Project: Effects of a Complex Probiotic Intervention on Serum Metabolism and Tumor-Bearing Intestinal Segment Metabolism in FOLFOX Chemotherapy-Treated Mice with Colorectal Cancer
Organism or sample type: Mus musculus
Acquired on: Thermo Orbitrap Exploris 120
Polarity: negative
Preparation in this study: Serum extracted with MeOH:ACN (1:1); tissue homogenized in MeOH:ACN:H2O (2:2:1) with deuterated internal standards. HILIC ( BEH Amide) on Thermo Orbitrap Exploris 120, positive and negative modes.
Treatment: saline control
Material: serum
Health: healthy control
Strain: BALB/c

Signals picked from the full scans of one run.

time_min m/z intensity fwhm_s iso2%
0.55 180.033 5.2e5 4 -
0.55 205.159 4.4e5 10 -
0.55 950.607 4.0e5 3 -
0.55 227.164 3.0e5 3 -
0.55 175.097 2.5e5 5 -
0.55 233.153 2.4e5 3 -
0.55 592.463 2.1e5 5 -
0.56 99.178 1.8e6 3 -
0.56 832.617 1.6e6 3 -
0.56 855.630 1.4e6 3 -
0.56 327.107 8.6e5 9 -
0.56 293.086 6.9e5 7 -
0.56 431.190 6.2e5 5 -
0.56 307.201 5.8e5 4 -
0.56 89.286 4.0e5 3 -
0.56 511.252 3.2e5 3 -
0.56 187.096 2.9e5 3 -
0.56 154.947 2.4e5 8 -
0.57 764.556 1.9e6 3 -
0.57 96.175 1.6e6 3 -
0.57 86.172 1.6e6 3 -
0.57 537.413 1.6e6 4 -
0.57 952.586 1.6e6 3 -
0.57 788.556 1.5e6 3 -
0.57 770.509 1.4e6 3 -
0.57 790.575 1.2e6 3 -
0.57 83.505 1.1e6 4 -
0.57 956.617 1.1e6 4 -
0.57 86.508 9.9e5 4 -
0.57 834.633 8.6e5 8 -
0.57 943.598 7.8e5 3 -
0.57 563.429 7.6e5 4 -
0.57 89.399 7.2e5 3 -
0.57 794.561 6.0e5 3 -
0.57 377.268 5.9e5 3 -
0.57 967.595 5.7e5 3 -
0.57 523.252 5.6e5 4 -
0.57 520.406 5.4e5 10 -
0.57 969.613 5.2e5 7 -
0.57 85.836 4.9e5 3 -
0.57 86.620 4.5e5 3 -
0.57 589.444 4.4e5 6 -
0.57 89.510 3.3e5 3 -
0.57 294.178 3.1e5 13 -
0.58 90.730 2.0e6 3 -
0.58 732.494 1.8e6 3 -
0.58 86.284 1.7e6 3 -
0.58 838.555 1.6e6 3 -
0.58 83.057 1.4e6 3 -
0.58 924.555 1.4e6 3 -
0.58 954.602 1.4e6 3 -
0.58 926.568 1.2e6 3 -
0.58 593.476 8.8e5 5 -
0.58 86.396 8.2e5 3 -
0.58 86.732 7.9e5 6 -
0.58 939.564 6.4e5 3 -
0.58 744.495 6.4e5 3 -
0.58 786.503 5.9e5 7 -
0.58 336.147 4.1e5 4 -
0.58 553.480 2.8e5 3 -
0.58 194.048 2.6e5 4 -
0.58 984.651 2.6e5 3 -
0.59 80.279 1.9e6 4 -
0.59 575.466 1.6e6 10 -
0.59 720.494 1.6e6 5 -
0.59 93.621 1.5e6 3 -
0.59 766.573 1.2e6 3 -
0.59 301.102 1.2e6 3 -
0.59 83.170 1.1e6 5 -
0.59 738.540 1.0e6 3 -
0.59 83.618 1.0e6 5 -
0.59 579.496 9.3e5 6 -
0.59 788.519 8.9e5 5 -
0.59 262.143 8.7e5 7 -
0.59 80.390 8.7e5 3 -
0.59 708.493 8.6e5 5 -
0.59 93.733 8.3e5 3 -
0.59 959.638 6.2e5 5 -
0.59 365.195 5.9e5 8 -
0.59 83.729 5.4e5 5 -
0.59 94.068 5.2e5 3 -
0.59 83.281 5.0e5 3 -
0.59 267.071 3.7e5 4 -
0.59 971.630 3.0e5 3 -
0.59 451.341 1.8e5 3 -
0.61 465.357 9.7e5 9 -
0.61 734.508 9.7e5 5 -
0.61 201.112 8.0e5 9 -
0.61 694.478 5.5e5 3 -
0.61 533.382 5.4e5 5 -
0.61 92.288 3.0e5 3 -
0.62 90.954 1.9e6 5 -
0.62 91.066 1.0e6 5 -
0.62 799.557 1.0e6 5 -
0.62 397.330 6.7e5 5 -
0.62 343.101 6.2e5 5 -
0.62 565.444 5.0e5 7 -
0.62 204.145 4.2e5 4 -
0.63 145.086 3.9e5 7 -
0.64 809.621 1.8e6 7 -
